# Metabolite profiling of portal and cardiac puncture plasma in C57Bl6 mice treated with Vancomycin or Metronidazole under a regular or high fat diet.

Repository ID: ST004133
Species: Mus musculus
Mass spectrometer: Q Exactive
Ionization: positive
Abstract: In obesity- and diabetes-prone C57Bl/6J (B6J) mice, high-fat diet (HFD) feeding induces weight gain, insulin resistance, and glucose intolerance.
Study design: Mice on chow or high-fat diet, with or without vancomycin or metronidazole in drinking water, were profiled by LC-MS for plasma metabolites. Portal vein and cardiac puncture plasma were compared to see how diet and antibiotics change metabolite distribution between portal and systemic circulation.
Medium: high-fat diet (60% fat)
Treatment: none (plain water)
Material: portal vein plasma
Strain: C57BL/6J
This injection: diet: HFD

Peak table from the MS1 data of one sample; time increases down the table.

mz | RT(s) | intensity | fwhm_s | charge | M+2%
782.561 | 452 | 1.7e5 | 9 | 1 | -
141.065 | 453 | 2.6e5 | 3 | - | -
293.111 | 453 | 2.5e5 | 4 | 1 | -
448.219 | 453 | 2.0e5 | 2 | - | -
306.073 | 453 | 9.3e5 | 4 | 1 | -
309.159 | 453 | 4.5e5 | 3 | 1 | -
238.086 | 453 | 4.4e5 | 3 | 1 | -
758.562 | 453 | 2.7e5 | 8 | 1 | -
169.093 | 453 | 1.6e5 | 3 | - | -
377.146 | 453 | 6.0e5 | 3 | 1 | -
125.129 | 453 | 5.1e5 | 3 | - | -
572.366 | 453 | 4.7e5 | 3 | 1 | -
592.330 | 453 | 2.7e5 | 6 | - | -
119.089 | 454 | 1.2e6 | 1 | - | -
118.122 | 454 | 1.1e6 | 1 | - | -
130.085 | 454 | 3.4e5 | 6 | - | -
142.947 | 454 | 1.5e6 | 1 | - | -
658.304 | 455 | 4.3e5 | 3 | 1 | 13
148.096 | 455 | 3.9e5 | 5 | 1 | -
578.414 | 455 | 2.8e5 | 4 | 1 | -
118.122 | 455 | 1.2e6 | 2 | - | -
143.153 | 455 | 5.4e5 | 13 | - | -
100.111 | 455 | 1.8e5 | 9 | - | -
164.929 | 455 | 2.0e6 | 2 | - | -
470.157 | 455 | 3.4e5 | 3 | 1 | -
606.291 | 455 | 2.2e5 | 3 | 1 | -
402.169 | 455 | 9.9e5 | 3 | 1 | -
232.916 | 455 | 5.2e5 | 5 | - | -
195.122 | 455 | 4.7e5 | 10 | - | -
614.335 | 455 | 3.5e5 | 4 | 1 | -
144.981 | 455 | 1.9e5 | 13 | - | -
195.002 | 456 | 3.0e5 | 4 | - | -
214.084 | 456 | 2.1e5 | 3 | - | -
463.268 | 456 | 1.7e5 | 3 | 2 | -
216.983 | 456 | 2.1e5 | 5 | - | -
142.085 | 456 | 1.7e5 | 2 | - | -
260.184 | 456 | 6.7e5 | 3 | 1 | -
245.074 | 456 | 5.4e5 | 14 | - | -
135.101 | 456 | 2.1e5 | 15 | - | -
164.929 | 457 | 2.3e6 | 3 | - | -
548.369 | 457 | 6.9e5 | 4 | 1 | -
173.020 | 457 | 6.6e5 | 5 | - | -
574.380 | 457 | 4.9e5 | 4 | 1 | -
103.130 | 457 | 2.5e5 | 13 | - | -
262.905 | 457 | 3.9e5 | 3 | - | -
151.096 | 457 | 2.9e5 | 11 | - | -
300.902 | 457 | 1.9e5 | 4 | - | -
132.101 | 457 | 1.2e6 | 9 | 1 | -
239.147 | 457 | 1.8e5 | 11 | - | -
142.085 | 457 | 1.7e5 | 3 | - | -
90.976 | 457 | 2.7e6 | 3 | - | -
552.399 | 457 | 2.5e6 | 4 | 1 | 7
183.974 | 457 | 1.6e5 | 3 | - | -
206.043 | 458 | 3.4e5 | 48 | - | -
124.937 | 458 | 2.8e5 | 4 | - | -
88.112 | 458 | 2.6e5 | 3 | - | -
100.075 | 458 | 2.0e5 | 15 | - | -
284.887 | 458 | 1.7e5 | 3 | - | -
130.122 | 458 | 1.7e5 | 4 | - | -
400.107 | 458 | 1.6e5 | 5 | - | -
634.304 | 458 | 5.1e5 | 4 | 1 | -
206.039 | 458 | 1.8e5 | 2 | - | -
162.075 | 459 | 2.5e6 | 2 | 1 | -
144.065 | 459 | 2.8e5 | 3 | - | -
72.080 | 459 | 2.4e5 | 4 | - | -
145.169 | 459 | 2.2e5 | 14 | - | -
396.161 | 459 | 2.0e5 | 2 | 1 | -
184.072 | 459 | 5.2e5 | 5 | - | -
173.200 | 459 | 3.1e5 | 14 | - | -
612.319 | 459 | 2.6e5 | 2 | 1 | -
590.355 | 459 | 1.8e5 | 3 | 1 | -
116.070 | 459 | 1.6e5 | 3 | - | -
180.903 | 459 | 9.9e5 | 2 | - | -
572.366 | 459 | 3.6e5 | 3 | 1 | -
401.259 | 459 | 2.2e5 | 3 | 2 | -
248.890 | 459 | 1.9e5 | 2 | - | -
158.921 | 460 | 1.1e6 | 2 | - | -
242.924 | 460 | 8.2e5 | 2 | - | -
650.278 | 460 | 3.6e5 | 2 | 1 | -
174.937 | 460 | 3.2e5 | 2 | - | -
443.771 | 460 | 2.1e5 | 4 | - | -
538.384 | 460 | 2.5e6 | 3 | 1 | 6
550.384 | 460 | 1.8e6 | 3 | 1 | -
510.353 | 460 | 3.5e5 | 3 | 1 | -
189.051 | 460 | 3.4e5 | 3 | - | -
264.863 | 460 | 2.7e5 | 2 | - | -
628.294 | 460 | 2.6e5 | 2 | 1 | -
198.875 | 460 | 2.2e5 | 2 | - | -
258.897 | 460 | 1.6e6 | 2 | 1 | 15
196.877 | 460 | 1.2e6 | 2 | - | -
106.950 | 460 | 6.3e5 | 8 | - | -
588.339 | 460 | 5.7e5 | 3 | - | -
480.342 | 460 | 2.1e5 | 3 | 1 | -
585.312 | 460 | 2.0e5 | 3 | - | -
348.824 | 460 | 1.9e5 | 1 | - | -
410.845 | 460 | 1.7e5 | 2 | - | -
443.270 | 460 | 4.4e5 | 3 | - | -
342.858 | 460 | 3.9e5 | 2 | - | -
280.837 | 460 | 3.9e5 | 2 | - | -
237.986 | 460 | 1.6e5 | 2 | - | -
174.895 | 461 | 2.1e6 | 5 | - | -
576.338 | 461 | 8.3e5 | 3 | 1 | -
644.268 | 461 | 4.3e5 | 2 | 1 | -
426.819 | 461 | 4.1e5 | 4 | - | -
233.077 | 461 | 3.9e5 | 3 | - | -
510.780 | 461 | 3.5e5 | 5 | - | -
214.849 | 461 | 5.6e5 | 3 | - | -
192.909 | 461 | 4.2e5 | 6 | - | -
453.734 | 461 | 3.2e5 | 3 | 1 | -
277.103 | 461 | 2.1e5 | 3 | - | -
190.911 | 461 | 3.0e6 | 5 | - | -
212.850 | 461 | 2.7e6 | 4 | - | -
296.811 | 461 | 6.4e5 | 3 | - | -
380.771 | 461 | 4.1e5 | 3 | - | -
176.893 | 461 | 3.5e5 | 4 | - | -
364.798 | 461 | 2.7e5 | 3 | - | -
594.740 | 461 | 2.6e5 | 3 | - | -
589.342 | 461 | 2.0e5 | 3 | - | -
382.770 | 461 | 1.9e5 | 2 | - | -
276.869 | 461 | 1.6e6 | 5 | - | -
358.832 | 461 | 1.6e6 | 4 | - | -
464.733 | 461 | 2.1e5 | 2 | - | -
298.809 | 461 | 1.8e5 | 3 | - | -
442.793 | 462 | 1.7e6 | 4 | 1 | 33
610.713 | 462 | 5.3e5 | 3 | - | -
612.711 | 462 | 3.2e5 | 3 | - | -
464.199 | 462 | 2.9e5 | 3 | 2 | -
462.763 | 462 | 2.8e5 | 3 | - | -
696.672 | 462 | 2.2e5 | 3 | - | -
714.644 | 462 | 1.7e5 | 1 | - | -
105.110 | 462 | 1.2e6 | 1 | - | -
376.804 | 462 | 9.1e5 | 3 | - | -
626.687 | 462 | 8.8e5 | 3 | 1 | 56
360.830 | 462 | 4.6e5 | 4 | - | -
712.645 | 462 | 4.3e5 | 2 | - | -
694.673 | 462 | 4.1e5 | 3 | - | -
275.875 | 462 | 3.1e5 | 4 | - | -
794.608 | 462 | 3.0e5 | 2 | - | -
778.633 | 462 | 2.6e5 | 3 | - | -
780.632 | 462 | 1.8e5 | 2 | - | -
166.950 | 462 | 1.7e5 | 2 | - | -
112.895 | 462 | 1.6e5 | 4 | - | -
374.806 | 462 | 2.4e6 | 3 | - | -
526.754 | 462 | 1.2e6 | 3 | 1 | 50
252.044 | 462 | 9.3e5 | 5 | 1 | 13
710.647 | 462 | 5.9e5 | 2 | - | -
210.881 | 462 | 4.5e5 | 3 | - | -
546.724 | 462 | 3.4e5 | 3 | - | -
570.342 | 462 | 3.0e5 | 4 | - | -
796.606 | 462 | 2.6e5 | 2 | - | -
542.728 | 462 | 3.0e6 | 3 | 1 | 52
86.096 | 462 | 9.3e5 | 2 | - | -
294.841 | 462 | 8.7e5 | 3 | - | -
690.249 | 462 | 3.8e5 | 3 | 1 | -
565.324 | 463 | 1.6e6 | 4 | - | -
105.110 | 463 | 1.5e6 | 5 | 1 | -
648.282 | 463 | 1.1e6 | 4 | 1 | -
126.920 | 463 | 5.4e5 | 3 | - | -
79.989 | 463 | 4.0e5 | 4 | - | -
586.324 | 463 | 4.0e5 | 4 | 1 | -
561.292 | 463 | 3.4e5 | 3 | - | -
730.243 | 463 | 2.2e6 | 3 | 1 | 30
726.212 | 463 | 6.0e5 | 3 | 1 | 29
608.292 | 463 | 3.5e5 | 4 | - | -
506.353 | 463 | 2.9e5 | 3 | - | -
548.370 | 463 | 5.3e5 | 4 | 1 | -
642.251 | 464 | 2.0e6 | 3 | 1 | -
630.309 | 464 | 1.2e6 | 5 | 1 | 15
798.229 | 464 | 2.5e5 | 4 | - | -
71.808 | 464 | 1.8e5 | 3 | - | -
120.065 | 464 | 3.0e6 | 1 | - | -
86.096 | 464 | 2.0e6 | 3 | 1 | -
618.252 | 464 | 7.6e5 | 3 | 1 | 25
714.269 | 464 | 5.8e5 | 4 | 1 | -
207.205 | 464 | 2.8e5 | 5 | - | -
668.250 | 464 | 1.9e5 | 3 | - | -
710.238 | 464 | 1.7e5 | 4 | - | -
585.311 | 464 | 3.4e5 | 3 | - | -
124.999 | 464 | 1.9e5 | 3 | - | -
254.159 | 464 | 1.7e5 | 4 | - | -
131.090 | 464 | 3.7e5 | 4 | - | -
702.212 | 464 | 2.6e5 | 2 | - | -
130.122 | 464 | 2.1e5 | 5 | - | -
525.412 | 464 | 2.0e5 | 5 | - | -
536.368 | 464 | 1.8e5 | 1 | - | -
666.252 | 465 | 1.1e6 | 3 | 1 | -
261.926 | 465 | 5.4e5 | 3 | - | -
279.936 | 465 | 4.6e5 | 3 | - | -
750.210 | 465 | 4.1e5 | 2 | 1 | -
363.897 | 465 | 3.7e5 | 3 | - | -
585.291 | 465 | 3.1e5 | 4 | - | -
329.913 | 465 | 1.9e5 | 3 | - | -
365.895 | 465 | 1.7e5 | 1 | - | -
247.127 | 465 | 1.6e5 | 3 | - | -
195.976 | 465 | 3.0e6 | 3 | 1 | 16
347.923 | 465 | 2.8e5 | 2 | - | -
345.887 | 465 | 2.1e5 | 2 | - | -
584.307 | 465 | 9.7e5 | 5 | - | -
223.971 | 465 | 8.9e5 | 3 | - | -
179.981 | 465 | 2.0e5 | 2 | - | -
225.969 | 465 | 1.8e5 | 2 | - | -
644.269 | 465 | 8.3e5 | 3 | - | -
245.952 | 465 | 3.7e5 | 3 | - | -
263.963 | 465 | 2.4e5 | 3 | - | -
728.227 | 465 | 2.1e5 | 3 | - | -
130.049 | 466 | 1.1e6 | 2 | 1 | -
102.054 | 466 | 1.1e6 | 3 | - | -
650.278 | 466 | 4.0e5 | 4 | 1 | -
556.276 | 466 | 2.1e5 | 3 | - | -
84.044 | 466 | 2.0e5 | 3 | - | -
180.002 | 466 | 1.0e6 | 3 | 1 | 9
164.028 | 466 | 2.2e5 | 3 | - | -
712.253 | 466 | 1.9e5 | 3 | - | -
566.317 | 466 | 1.5e6 | 3 | 1 | -
207.997 | 466 | 5.0e5 | 3 | - | -
645.271 | 466 | 2.6e5 | 3 | - | -
104.070 | 466 | 5.8e5 | 3 | - | -
628.293 | 466 | 5.7e5 | 3 | 1 | -
548.308 | 467 | 1.5e6 | 3 | 1 | 11
158.921 | 467 | 2.6e5 | 4 | - | -
282.117 | 467 | 2.5e5 | 3 | - | -
532.335 | 468 | 4.0e5 | 3 | 1 | -
242.924 | 468 | 2.6e5 | 3 | - | -
532.277 | 468 | 2.5e5 | 2 | - | -
580.275 | 468 | 1.8e5 | 3 | - | -
626.277 | 468 | 5.8e5 | 3 | 1 | -
103.130 | 468 | 2.1e5 | 5 | - | -
376.205 | 468 | 1.8e5 | 2 | - | -
150.112 | 468 | 5.0e5 | 3 | - | -
181.960 | 468 | 3.7e5 | 3 | - | -
165.987 | 469 | 5.8e5 | 3 | - | -
246.168 | 469 | 5.7e5 | 5 | 1 | -
270.579 | 469 | 1.8e5 | 1 | - | -
508.337 | 469 | 6.2e5 | 5 | - | -
130.086 | 469 | 4.7e5 | 4 | - | -
610.303 | 469 | 3.2e5 | 3 | - | -
130.082 | 469 | 2.1e5 | 5 | - | -
560.289 | 469 | 9.3e5 | 3 | 1 | -
150.013 | 469 | 2.7e5 | 3 | - | -
478.325 | 470 | 4.2e5 | 4 | - | -
86.096 | 470 | 9.8e5 | 2 | - | -
478.327 | 470 | 3.7e5 | 2 | - | -
465.784 | 470 | 2.2e5 | 4 | - | -
318.189 | 470 | 2.2e5 | 3 | - | -
509.340 | 470 | 1.9e5 | 4 | - | -
423.272 | 470 | 1.7e5 | 4 | - | -
124.333 | 470 | 1.7e5 | 4 | - | -
88.039 | 471 | 2.6e5 | 3 | - | -
777.980 | 471 | 2.4e5 | 2 | 2 | -
124.082 | 471 | 8.1e5 | 4 | - | -
602.279 | 471 | 7.3e5 | 7 | 1 | -
510.389 | 471 | 5.9e5 | 4 | 1 | -
786.593 | 471 | 2.3e5 | 18 | - | -
599.434 | 471 | 2.5e5 | 3 | - | -
391.281 | 471 | 2.4e5 | 7 | - | -
465.283 | 472 | 4.1e5 | 4 | - | -
160.022 | 472 | 1.7e5 | 2 | - | -
586.304 | 472 | 7.8e5 | 6 | 1 | -
540.362 | 472 | 6.7e5 | 4 | 1 | -
765.979 | 472 | 2.4e5 | 3 | 1 | -
116.106 | 472 | 1.9e5 | 4 | - | -
86.096 | 473 | 5.9e5 | 2 | - | -
508.373 | 473 | 8.2e5 | 4 | 1 | -
120.101 | 473 | 1.5e6 | 3 | - | -
245.148 | 473 | 1.9e5 | 4 | - | -
242.924 | 474 | 1.7e5 | 4 | - | -
90.054 | 474 | 2.4e6 | 1 | - | -
90.976 | 474 | 5.0e5 | 13 | - | -
482.321 | 474 | 1.4e6 | 4 | 1 | 5
84.911 | 475 | 2.0e5 | 4 | - | -
134.018 | 475 | 1.6e6 | 1 | - | -
103.130 | 475 | 2.3e5 | 24 | - | -
492.306 | 475 | 1.8e5 | 4 | 1 | -
189.051 | 475 | 1.8e5 | 14 | - | -
532.277 | 476 | 1.4e6 | 4 | 1 | -
516.303 | 476 | 9.4e5 | 5 | 1 | -
520.277 | 476 | 4.7e5 | 3 | 1 | -
504.303 | 476 | 2.9e5 | 3 | 1 | -
629.346 | 476 | 4.2e5 | 4 | - | -
348.068 | 476 | 3.9e5 | 6 | 1 | -
329.007 | 476 | 3.7e5 | 3 | 1 | -
562.323 | 476 | 3.2e5 | 5 | 1 | 7
134.018 | 477 | 2.8e6 | 1 | 1 | -
202.117 | 477 | 1.8e6 | 6 | 1 | -
91.058 | 477 | 6.4e5 | 4 | 1 | -
149.992 | 477 | 1.4e6 | 4 | - | -
165.966 | 477 | 5.4e5 | 4 | - | -
313.033 | 477 | 4.4e5 | 3 | 1 | -
261.020 | 477 | 2.0e5 | 3 | - | -
758.561 | 477 | 1.9e5 | 26 | - | -
535.092 | 477 | 1.7e5 | 3 | - | -
467.105 | 477 | 1.6e5 | 2 | - | -
482.357 | 477 | 2.7e6 | 3 | 1 | 5
504.339 | 477 | 1.0e6 | 3 | 1 | -
356.075 | 477 | 9.2e5 | 3 | 1 | -
520.313 | 477 | 7.7e5 | 3 | 1 | 10
245.047 | 477 | 3.8e5 | 3 | 1 | -
372.049 | 477 | 3.7e5 | 2 | 1 | 9
615.367 | 478 | 2.6e5 | 3 | 1 | -
546.350 | 478 | 2.5e5 | 4 | 1 | -
490.287 | 478 | 7.6e5 | 3 | 1 | -
550.288 | 478 | 2.1e5 | 3 | 1 | -
468.305 | 478 | 1.7e6 | 4 | 1 | 5
506.261 | 479 | 7.1e5 | 3 | 1 | 8
512.332 | 479 | 4.6e5 | 4 | 1 | -
534.313 | 479 | 2.0e5 | 3 | 1 | -
131.117 | 479 | 2.5e5 | 3 | 1 | -
75.099 | 480 | 5.9e5 | 1 | - | -
355.279 | 480 | 9.3e5 | 4 | 1 | 1
474.288 | 480 | 2.6e5 | 6 | 2 | -
132.065 | 480 | 1.1e6 | 1 | - | -
76.075 | 480 | 3.0e5 | 4 | - | -
487.295 | 481 | 3.3e5 | 4 | 2 | -
134.044 | 481 | 5.1e5 | 2 | - | -
106.086 | 481 | 3.6e5 | 3 | 1 | -
114.091 | 481 | 7.3e5 | 4 | 1 | -
75.100 | 481 | 5.4e5 | 1 | - | -
217.103 | 481 | 2.0e5 | 13 | - | -
134.044 | 482 | 5.7e5 | 4 | 1 | -
304.173 | 482 | 3.1e5 | 4 | - | -
133.060 | 482 | 2.0e6 | 1 | - | -
126.091 | 482 | 1.1e6 | 2 | 1 | -
143.153 | 482 | 5.6e5 | 100 | - | -
530.826 | 482 | 2.3e5 | 4 | 2 | -
239.147 | 482 | 1.9e5 | 27 | - | -
165.099 | 482 | 1.9e5 | 3 | - | -
560.794 | 482 | 1.7e5 | 3 | 2 | -
143.117 | 482 | 1.8e6 | 4 | 1 | -
270.108 | 482 | 3.6e5 | 3 | 1 | -
173.077 | 482 | 2.9e5 | 16 | 1 | -
126.091 | 483 | 1.1e6 | 2 | 1 | -
254.134 | 483 | 4.6e5 | 3 | 1 | -
173.200 | 483 | 4.0e5 | 29 | - | -
429.243 | 483 | 1.7e5 | 5 | 1 | -
90.054 | 483 | 6.8e5 | 7 | - | -
334.257 | 483 | 5.0e5 | 3 | 1 | -
233.677 | 483 | 2.2e5 | 3 | 2 | -
167.633 | 483 | 2.1e5 | 2 | 2 | -
563.798 | 483 | 1.8e5 | 4 | 2 | -
562.323 | 484 | 2.7e5 | 5 | 1 | -
552.808 | 484 | 2.3e5 | 4 | 1 | -
204.675 | 484 | 2.2e5 | 3 | 2 | -
130.085 | 484 | 2.8e6 | 1 | - | -
76.039 | 484 | 2.3e6 | 1 | - | -
534.293 | 484 | 8.3e5 | 4 | 1 | -
354.137 | 484 | 2.6e5 | 3 | - | -
87.055 | 484 | 2.5e5 | 5 | - | -
541.817 | 484 | 1.9e5 | 3 | 1 | -
171.016 | 484 | 1.5e6 | 1 | - | -
542.319 | 484 | 5.1e5 | 4 | 1 | -
558.291 | 484 | 3.3e5 | 4 | 1 | -
233.075 | 484 | 3.5e5 | 10 | - | -
546.350 | 484 | 3.3e5 | 4 | - | -
208.971 | 484 | 2.3e5 | 2 | - | -
518.319 | 485 | 8.7e5 | 5 | 1 | -
177.024 | 485 | 7.7e5 | 3 | 1 | -
192.998 | 485 | 6.4e5 | 3 | 1 | 9
120.002 | 485 | 6.2e5 | 4 | - | -
135.976 | 485 | 1.8e5 | 4 | - | -
171.016 | 485 | 2.4e6 | 2 | 1 | 7
367.988 | 485 | 1.3e6 | 6 | 1 | 3
302.017 | 485 | 4.4e5 | 6 | - | -
152.067 | 485 | 3.7e5 | 3 | - | -
421.038 | 485 | 3.2e5 | 3 | - | -
344.011 | 485 | 6.6e5 | 6 | - | -
213.037 | 485 | 4.6e5 | 3 | - | -
427.300 | 485 | 3.2e5 | 5 | 2 | -
197.063 | 485 | 2.2e5 | 3 | - | -
175.082 | 486 | 4.1e5 | 3 | 1 | -
348.011 | 486 | 2.0e5 | 5 | 1 | -
76.075 | 487 | 1.6e6 | 1 | - | -
383.962 | 487 | 3.2e5 | 5 | 1 | -
389.970 | 487 | 2.4e5 | 6 | - | -
347.010 | 487 | 1.1e6 | 6 | - | -
102.127 | 487 | 3.0e6 | 3 | - | -
345.136 | 487 | 1.1e6 | 3 | 1 | 6
496.301 | 487 | 5.2e5 | 10 | 2 | -
125.985 | 487 | 1.7e5 | 18 | - | -
182.984 | 488 | 3.2e5 | 15 | - | -
146.979 | 488 | 1.7e5 | 20 | - | -
84.044 | 489 | 3.3e5 | 1 | - | -
171.184 | 490 | 8.6e5 | 93 | 1 | -
100.111 | 490 | 2.1e5 | 26 | - | -
84.044 | 491 | 2.2e6 | 2 | 1 | -
492.075 | 491 | 6.1e5 | 4 | 1 | -
139.122 | 491 | 4.3e5 | 73 | - | -
509.309 | 491 | 3.2e5 | 4 | - | -
195.122 | 491 | 6.6e5 | 27 | - | -
168.005 | 491 | 5.6e5 | 4 | - | -
127.049 | 491 | 2.9e5 | 3 | - | -
272.206 | 491 | 2.2e5 | 6 | - | -
203.113 | 491 | 2.1e5 | 2 | - | -
191.039 | 491 | 2.7e6 | 6 | 1 | -
207.013 | 491 | 1.5e6 | 5 | 1 | 8
170.055 | 491 | 4.9e5 | 4 | - | -
302.157 | 491 | 4.6e5 | 4 | - | -
222.987 | 491 | 3.2e5 | 5 | - | -
186.028 | 491 | 2.7e5 | 5 | - | -
115.122 | 491 | 1.9e5 | 25 | - | -
148.073 | 492 | 1.4e6 | 4 | - | -
